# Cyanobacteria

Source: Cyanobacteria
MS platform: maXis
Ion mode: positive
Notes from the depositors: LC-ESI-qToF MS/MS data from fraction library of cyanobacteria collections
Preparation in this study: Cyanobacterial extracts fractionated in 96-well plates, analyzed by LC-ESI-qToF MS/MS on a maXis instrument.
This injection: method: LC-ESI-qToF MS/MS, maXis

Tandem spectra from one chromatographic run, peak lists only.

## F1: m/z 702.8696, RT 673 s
158.9656 (21)
159.9715 (10)
226.9504 (78)
294.9333 (10)
362.9251 (22)
430.9136 (100)
498.8992 (10)
499.9001 (8)
566.8874 (11)
699.6105 (13)

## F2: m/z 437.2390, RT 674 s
155.0736 (6)
184.8889 (13)
299.0595 (8)
304.9716 (6)
325.9070 (7)
371.1731 (7)
383.1764 (7)
434.2872 (8)
435.2874 (11)
437.2336 (100)

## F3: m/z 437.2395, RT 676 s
185.8933 (3)
300.9707 (3)
321.8640 (5)
371.1631 (4)
372.1819 (3)
433.4513 (3)
434.2935 (8)
435.2210 (6)
435.2882 (5)
437.2368 (100)

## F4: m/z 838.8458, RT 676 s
158.9643 (11)
226.9535 (100)
362.9265 (14)
430.9102 (26)
498.9030 (16)
566.8928 (38)
594.6131 (10)
702.8625 (13)
770.8538 (17)
772.4778 (13)

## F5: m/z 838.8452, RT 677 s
226.9519 (100)
228.9618 (18)
265.9630 (17)
430.9127 (30)
498.9030 (17)
566.8861 (46)
634.8745 (18)
702.8660 (65)
770.8530 (21)
771.4847 (21)

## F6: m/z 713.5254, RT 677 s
226.9517 (18)
294.9459 (9)
379.9218 (10)
388.8459 (11)
440.9448 (9)
447.9174 (9)
545.3779 (11)
690.5710 (12)
711.4239 (34)
713.5174 (100)

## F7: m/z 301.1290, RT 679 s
147.9988 (8)
184.8900 (12)
212.2434 (6)
231.0497 (6)
273.1481 (6)
283.1846 (9)
299.0914 (8)
299.1396 (6)
299.1808 (5)
301.1263 (100)

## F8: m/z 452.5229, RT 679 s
162.9981 (17)
173.1178 (16)
237.1239 (19)
336.8498 (16)
353.1272 (15)
385.0865 (17)
393.2128 (17)
410.1509 (16)
449.2437 (16)
452.5185 (100)

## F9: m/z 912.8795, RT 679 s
226.9482 (22)
326.0786 (12)
377.1959 (12)
494.5644 (100)
495.5689 (31)
496.5692 (23)
515.0801 (11)
520.6231 (11)
909.6694 (13)
909.7282 (11)

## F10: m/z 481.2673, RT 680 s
243.9414 (6)
312.0768 (6)
363.1520 (4)
407.2177 (4)
441.2936 (28)
442.2981 (19)
478.2965 (4)
478.4967 (5)
479.2635 (7)
481.2626 (100)

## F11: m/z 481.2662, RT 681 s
254.2816 (11)
276.9368 (5)
312.0910 (5)
362.9415 (5)
380.2048 (5)
411.2114 (5)
441.2972 (34)
442.3014 (8)
478.3911 (6)
481.2613 (100)

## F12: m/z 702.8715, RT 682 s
158.9624 (29)
226.9507 (100)
362.9262 (37)
430.9136 (48)
431.9218 (14)
498.9063 (18)
566.8896 (12)
567.8881 (15)
699.4814 (17)
699.9805 (17)

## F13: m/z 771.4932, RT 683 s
158.9636 (24)
226.9505 (63)
227.9541 (15)
265.9586 (10)
362.9284 (14)
430.9202 (26)
498.9001 (11)
566.8913 (15)
769.5836 (10)
771.4874 (100)

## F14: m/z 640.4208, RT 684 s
163.1026 (46)
200.9547 (48)
266.9742 (44)
282.3174 (77)
283.2615 (100)
300.9913 (45)
303.1461 (47)
537.2881 (48)
606.3837 (76)
638.5981 (65)

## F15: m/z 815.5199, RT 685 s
150.1339 (11)
158.9632 (29)
174.9410 (13)
226.9522 (19)
243.9392 (15)
270.9778 (15)
430.9188 (18)
441.2916 (19)
813.5661 (11)
815.5180 (100)

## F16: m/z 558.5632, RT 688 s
183.9603 (12)
226.9513 (10)
230.9288 (10)
282.3146 (11)
352.9004 (11)
371.2099 (11)
516.5167 (26)
518.4958 (11)
556.8625 (12)
558.5578 (100)

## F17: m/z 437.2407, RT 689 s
158.9670 (8)
229.0699 (8)
238.1642 (7)
315.1577 (8)
320.8677 (8)
321.1387 (8)
371.1628 (12)
434.2887 (9)
435.2859 (16)
437.2370 (100)

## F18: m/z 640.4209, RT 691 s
107.9654 (67)
167.0941 (69)
226.9501 (100)
283.2592 (89)
284.2612 (71)
287.1541 (81)
303.1393 (66)
373.1725 (63)
408.7505 (71)
570.3195 (78)

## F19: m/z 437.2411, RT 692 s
163.9910 (5)
299.9362 (6)
300.9676 (5)
311.9305 (6)
315.1689 (6)
352.3136 (7)
434.2135 (5)
434.2907 (10)
435.2879 (12)
437.2363 (100)

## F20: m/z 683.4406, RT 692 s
120.9893 (7)
226.9563 (12)
266.9843 (8)
297.2805 (8)
309.2790 (7)
311.2982 (9)
613.3493 (8)
614.3461 (8)
681.6254 (12)
683.4359 (100)

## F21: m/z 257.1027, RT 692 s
200.1265 (6)
255.1172 (7)
255.1541 (9)
255.1844 (5)
257.1000 (100)

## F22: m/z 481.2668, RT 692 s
226.2578 (12)
226.9548 (9)
254.2898 (10)
276.9577 (9)
346.1143 (8)
436.1648 (8)
441.2955 (30)
442.3031 (14)
464.5140 (10)
481.2624 (100)

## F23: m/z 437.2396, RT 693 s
252.8811 (5)
267.1436 (5)
298.8376 (5)
320.8631 (10)
371.1674 (7)
393.3092 (7)
410.2447 (5)
434.2892 (13)
435.2979 (6)
437.2354 (100)

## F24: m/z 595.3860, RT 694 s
158.9637 (13)
226.9530 (15)
256.9626 (10)
362.9282 (10)
388.9439 (9)
430.9075 (10)
464.5152 (9)
509.2670 (13)
525.2883 (35)
595.3818 (100)

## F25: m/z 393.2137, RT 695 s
136.0508 (4)
158.9608 (4)
167.0424 (4)
172.1713 (5)
275.3200 (4)
282.8868 (4)
365.2148 (4)
377.2232 (4)
390.2629 (9)
393.2096 (100)

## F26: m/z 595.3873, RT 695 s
184.8847 (9)
198.8723 (11)
262.0994 (9)
333.1893 (9)
422.2003 (9)
509.2782 (10)
525.2870 (24)
593.2239 (12)
593.4877 (9)
595.3799 (100)

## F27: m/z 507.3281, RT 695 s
155.0709 (9)
375.2353 (9)
421.2134 (10)
437.2343 (27)
437.2878 (10)
441.3004 (23)
475.7936 (9)
504.8164 (9)
505.3329 (9)
507.3279 (100)

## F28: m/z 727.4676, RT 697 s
226.9529 (31)
257.0973 (11)
270.9751 (12)
422.8341 (13)
555.4843 (12)
686.4440 (21)
723.4695 (16)
725.4420 (27)
725.6671 (11)
727.4582 (100)

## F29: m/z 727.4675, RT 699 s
226.9482 (19)
325.0696 (7)
337.1494 (9)
341.2617 (7)
588.3912 (9)
659.3943 (7)
685.4404 (26)
686.4437 (15)
723.5077 (7)
727.4611 (100)

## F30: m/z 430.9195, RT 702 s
158.9637 (19)
226.9524 (100)
227.9538 (7)
259.0800 (7)
294.9374 (9)
311.2919 (14)
358.2058 (7)
362.9286 (9)
428.2950 (11)
429.3198 (13)

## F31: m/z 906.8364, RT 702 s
226.9519 (100)
362.9247 (30)
429.0944 (26)
430.9114 (26)
441.2994 (17)
494.5637 (23)
634.8796 (24)
770.8431 (25)
903.5631 (21)
904.5652 (33)

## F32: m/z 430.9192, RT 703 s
80.0566 (8)
158.9650 (31)
193.0920 (7)
226.9514 (100)
227.9515 (17)
256.9672 (7)
294.9525 (8)
371.2192 (7)
374.2729 (8)
429.3194 (26)

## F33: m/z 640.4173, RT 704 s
226.9521 (19)
229.9536 (20)
283.2647 (30)
311.3016 (18)
473.1936 (15)
569.3293 (20)
570.3230 (18)
638.3742 (17)
638.6017 (16)
640.4106 (100)

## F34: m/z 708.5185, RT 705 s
226.9498 (58)
362.9344 (19)
495.2646 (100)
496.2677 (54)
551.3278 (50)
552.3266 (25)
607.3880 (31)
663.4531 (74)
664.4557 (37)
708.5129 (70)

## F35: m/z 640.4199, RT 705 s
158.9610 (24)
226.9509 (24)
265.9635 (23)
311.2943 (37)
558.2558 (21)
570.3176 (22)
571.5150 (21)
637.3606 (20)
638.6627 (18)
640.4138 (100)

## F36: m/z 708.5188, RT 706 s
439.2004 (42)
440.2047 (14)
495.2660 (100)
496.2677 (38)
551.3262 (44)
552.3324 (27)
607.3883 (25)
663.4517 (52)
664.4521 (29)
708.5096 (92)

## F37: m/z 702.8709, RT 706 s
158.9613 (40)
226.9515 (100)
362.9232 (30)
430.9123 (86)
495.2682 (31)
498.8991 (15)
551.3304 (18)
566.8815 (17)
663.4506 (15)
702.8754 (11)

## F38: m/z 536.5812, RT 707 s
226.9565 (19)
265.9608 (25)
284.2952 (21)
401.9364 (21)
493.5542 (19)
504.8276 (13)
533.5692 (21)
534.4604 (20)
534.5666 (19)
536.5760 (100)

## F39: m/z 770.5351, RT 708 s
108.0801 (100)
226.9518 (58)
362.9235 (12)
441.2658 (25)
498.8962 (13)
566.8922 (10)
634.8787 (21)
702.8680 (10)
766.5582 (8)
770.5302 (11)

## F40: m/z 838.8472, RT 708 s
158.1174 (11)
158.9640 (15)
173.0783 (100)
174.0815 (8)
226.9519 (40)
362.9268 (9)
430.9118 (17)
566.8907 (12)
702.8708 (17)
771.4703 (11)

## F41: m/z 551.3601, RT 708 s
171.0633 (13)
254.2749 (16)
265.9668 (17)
316.2217 (11)
337.1568 (11)
481.2604 (11)
482.2658 (18)
546.5435 (11)
549.3504 (12)
551.3524 (100)

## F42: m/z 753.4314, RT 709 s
94.0668 (10)
226.9516 (13)
228.9761 (6)
268.9640 (5)
430.9135 (7)
683.4271 (7)
685.4336 (100)
686.4349 (49)
687.4417 (17)
751.5200 (8)

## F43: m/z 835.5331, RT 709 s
173.0779 (100)
174.0798 (7)
176.1446 (7)
226.9520 (32)
362.9199 (11)
430.9094 (13)
566.8906 (10)
634.8763 (9)
685.4303 (7)
702.8535 (15)

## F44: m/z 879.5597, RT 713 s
200.9520 (6)
215.1264 (5)
217.1043 (100)
218.1103 (14)
226.9525 (12)
498.9812 (4)
605.8972 (4)
673.8818 (5)
685.4455 (5)
877.7606 (4)

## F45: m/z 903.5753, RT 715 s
158.9620 (15)
221.0870 (13)
226.9513 (100)
362.9263 (15)
430.9181 (26)
566.8905 (13)
634.8731 (21)
702.8625 (31)
770.8548 (19)
779.5939 (15)

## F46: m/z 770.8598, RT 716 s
108.0787 (39)
226.9516 (100)
227.9552 (28)
362.9265 (38)
430.9138 (37)
442.2742 (17)
498.9020 (49)
566.8892 (46)
634.8795 (89)
702.8622 (24)

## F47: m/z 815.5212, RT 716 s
135.1055 (10)
150.1269 (22)
152.1385 (11)
158.9639 (10)
226.9509 (11)
265.9639 (10)
474.9424 (10)
813.5650 (12)
813.7142 (10)
815.5126 (100)

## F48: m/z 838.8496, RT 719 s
158.9617 (10)
226.9501 (100)
294.9374 (19)
362.9310 (14)
430.9119 (16)
498.8953 (11)
566.8898 (25)
634.8742 (17)
702.8597 (18)
712.3574 (11)

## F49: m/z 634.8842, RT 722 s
158.9646 (100)
226.9530 (79)
283.2555 (17)
343.2394 (12)
362.9278 (32)
430.9131 (46)
498.9115 (19)
503.0123 (12)
566.8981 (16)
569.3098 (21)

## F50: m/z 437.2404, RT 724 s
79.9478 (6)
184.8927 (7)
232.9806 (6)
387.2374 (7)
434.2897 (21)
435.2162 (7)
435.2464 (10)
435.2950 (11)
435.3464 (6)
437.2358 (100)

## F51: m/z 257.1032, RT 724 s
179.0220 (5)
186.1286 (6)
186.9903 (8)
187.0611 (6)
189.0951 (6)
238.8462 (9)
257.0993 (100)

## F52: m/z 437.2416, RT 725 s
232.9833 (37)
319.2291 (39)
357.1581 (36)
369.2180 (33)
371.1600 (50)
389.3740 (33)
434.1243 (37)
434.2910 (100)
435.2207 (33)
435.3058 (40)

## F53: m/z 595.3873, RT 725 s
226.9483 (100)
254.2791 (48)
286.3172 (26)
362.9173 (26)
413.2513 (26)
525.2897 (74)
526.2971 (31)
531.5312 (31)
591.4014 (29)
593.4909 (27)

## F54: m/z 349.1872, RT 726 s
140.1169 (41)
160.1334 (80)
218.1702 (100)
244.0747 (52)
331.2658 (50)
347.1216 (53)
347.1699 (78)
347.2523 (36)

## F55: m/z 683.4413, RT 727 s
158.9662 (8)
291.1220 (8)
307.7567 (7)
430.9059 (11)
487.3649 (7)
614.3563 (9)
663.4626 (10)
681.4647 (9)
681.6436 (10)
683.4317 (100)

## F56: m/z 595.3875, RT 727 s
158.9625 (9)
207.1578 (10)
226.9528 (30)
254.2790 (13)
362.9316 (13)
525.2908 (23)
526.2867 (10)
538.5840 (14)
593.3747 (9)
595.3804 (100)

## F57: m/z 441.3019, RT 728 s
123.0481 (8)
214.9648 (7)
268.2976 (6)
297.2483 (6)
355.1480 (6)
371.1545 (7)
438.2357 (11)
439.2720 (10)
439.3550 (7)
441.2975 (100)

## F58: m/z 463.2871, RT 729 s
155.1375 (15)
158.9616 (34)
226.9505 (57)
242.2880 (13)
256.9694 (12)
381.2296 (13)
393.2090 (24)
426.7424 (14)
460.3130 (16)
463.2935 (100)

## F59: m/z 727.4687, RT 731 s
107.9674 (8)
186.1315 (10)
226.9497 (26)
420.8888 (9)
657.3585 (8)
685.4390 (50)
686.4385 (31)
725.4028 (9)
725.7106 (7)
727.4612 (100)

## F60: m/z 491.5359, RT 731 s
212.2435 (20)
216.9241 (13)
226.9485 (35)
270.3151 (16)
319.1339 (13)
357.1502 (15)
369.1348 (13)
488.3302 (13)
489.3320 (13)
491.5323 (100)

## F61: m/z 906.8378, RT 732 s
226.9505 (100)
283.2544 (20)
294.9399 (20)
362.9226 (31)
430.9099 (38)
634.8743 (40)
702.8647 (31)
770.8563 (27)
903.5601 (25)
904.5674 (29)

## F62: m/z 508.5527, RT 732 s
188.9983 (38)
226.9487 (69)
243.9350 (36)
256.2603 (48)
287.3013 (41)
298.3102 (37)
437.2306 (59)
441.2998 (100)
476.7827 (36)
506.5482 (37)

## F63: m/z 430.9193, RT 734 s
122.0987 (6)
158.9630 (18)
226.9509 (100)
227.9590 (10)
311.2957 (12)
312.3014 (10)
362.9250 (15)
365.2627 (6)
416.2675 (6)
429.3075 (18)

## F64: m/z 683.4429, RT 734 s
158.9672 (11)
159.0909 (7)
166.9854 (7)
172.1107 (7)
226.9526 (10)
439.1974 (7)
447.8998 (11)
681.4625 (9)
681.6320 (9)
683.4329 (100)

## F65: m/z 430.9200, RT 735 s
158.9652 (21)
226.9535 (100)
227.9565 (8)
294.9518 (9)
312.3039 (8)
352.2900 (8)
362.9271 (9)
415.2426 (10)
429.2294 (10)
429.3239 (29)

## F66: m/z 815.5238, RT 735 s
140.1173 (32)
201.0983 (28)
205.0258 (27)
226.9537 (100)
243.9572 (36)
253.0778 (36)
362.9332 (36)
402.2696 (25)
485.7858 (25)
525.9312 (26)

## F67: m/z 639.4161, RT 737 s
130.1628 (47)
226.9530 (47)
265.9616 (53)
296.9890 (44)
316.9866 (43)
372.9259 (41)
437.8984 (44)
509.3110 (41)
569.3132 (100)
637.5212 (46)

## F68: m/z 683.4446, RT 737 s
113.8667 (9)
176.1342 (7)
226.9497 (13)
273.1482 (7)
447.9037 (7)
522.2366 (7)
680.3365 (7)
680.7621 (7)
681.4304 (10)
683.4347 (100)

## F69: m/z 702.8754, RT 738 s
158.9627 (34)
226.9517 (64)
228.1006 (6)
294.9385 (12)
362.9265 (30)
430.9146 (100)
498.9031 (30)
566.8842 (19)
634.8702 (6)
699.4936 (9)

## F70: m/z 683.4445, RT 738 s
158.9608 (6)
159.1213 (5)
226.9497 (7)
311.2969 (5)
346.1943 (6)
378.1083 (6)
664.9808 (5)
680.4769 (10)
681.3709 (9)
683.4349 (100)

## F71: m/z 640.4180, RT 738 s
283.2625 (26)
364.9252 (13)
403.2797 (13)
526.8165 (17)
621.1628 (13)
632.4226 (13)
637.3948 (15)
638.6075 (15)
638.6758 (15)
640.4131 (100)

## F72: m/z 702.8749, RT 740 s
158.9647 (39)
226.8246 (12)
226.9523 (100)
294.9393 (19)
362.9243 (26)
430.9116 (98)
431.9135 (13)
498.8979 (26)
566.8845 (17)
568.9005 (17)

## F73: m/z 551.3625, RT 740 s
149.0704 (26)
254.2837 (73)
282.3138 (31)
298.3133 (35)
338.1577 (26)
481.2615 (75)
508.5423 (100)
509.5491 (53)
542.8123 (29)
549.4484 (27)

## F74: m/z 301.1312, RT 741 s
91.0526 (67)
113.0588 (100)
128.9520 (64)
149.9464 (71)
212.2371 (69)
231.0889 (71)
257.0935 (80)
299.2200 (76)
299.3420 (65)

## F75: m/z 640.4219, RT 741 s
122.0987 (48)
134.0200 (34)
226.9475 (31)
232.9072 (32)
304.9771 (59)
376.2024 (31)
569.3103 (100)
570.3129 (31)
616.3699 (38)
638.6825 (36)

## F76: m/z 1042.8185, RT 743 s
226.9523 (100)
227.9530 (18)
294.9435 (15)
362.9243 (38)
430.9167 (23)
498.9107 (15)
770.8441 (25)
770.8839 (17)
838.8501 (17)
906.8229 (25)

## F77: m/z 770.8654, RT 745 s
226.9524 (100)
294.9303 (9)
362.9295 (21)
430.9154 (21)
498.9024 (37)
566.8810 (27)
567.8943 (10)
634.8754 (36)
702.8623 (13)
767.5101 (9)

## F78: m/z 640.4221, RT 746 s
136.1116 (91)
158.9623 (100)
232.8426 (52)
255.2293 (50)
300.9594 (50)
409.2743 (50)
418.9041 (50)
510.5614 (67)
511.6006 (50)
607.4478 (56)

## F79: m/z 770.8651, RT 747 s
158.9638 (40)
226.9520 (100)
362.9244 (50)
430.9126 (65)
431.9180 (16)
498.9045 (63)
566.8892 (56)
634.8785 (41)
635.8791 (17)
702.8625 (32)

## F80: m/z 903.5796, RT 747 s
226.9516 (100)
283.2665 (14)
294.9395 (17)
362.9259 (35)
430.9138 (15)
634.8759 (16)
702.8650 (23)
770.8461 (33)
838.8401 (17)
903.5692 (32)

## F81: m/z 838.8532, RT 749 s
158.9628 (18)
226.9514 (100)
265.9581 (10)
294.9398 (16)
362.9255 (15)
430.9138 (23)
566.8871 (37)
634.8759 (25)
702.8615 (34)
772.4778 (11)

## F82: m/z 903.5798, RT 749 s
226.9510 (100)
362.9271 (25)
430.9196 (32)
498.9000 (21)
520.2562 (16)
566.8868 (25)
634.8798 (32)
702.8600 (18)
703.8774 (20)
770.8544 (19)

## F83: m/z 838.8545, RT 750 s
158.9648 (13)
226.9522 (100)
294.9373 (9)
362.9299 (14)
430.9126 (30)
566.8872 (25)
634.8789 (22)
702.8664 (44)
703.8608 (12)
772.4989 (11)
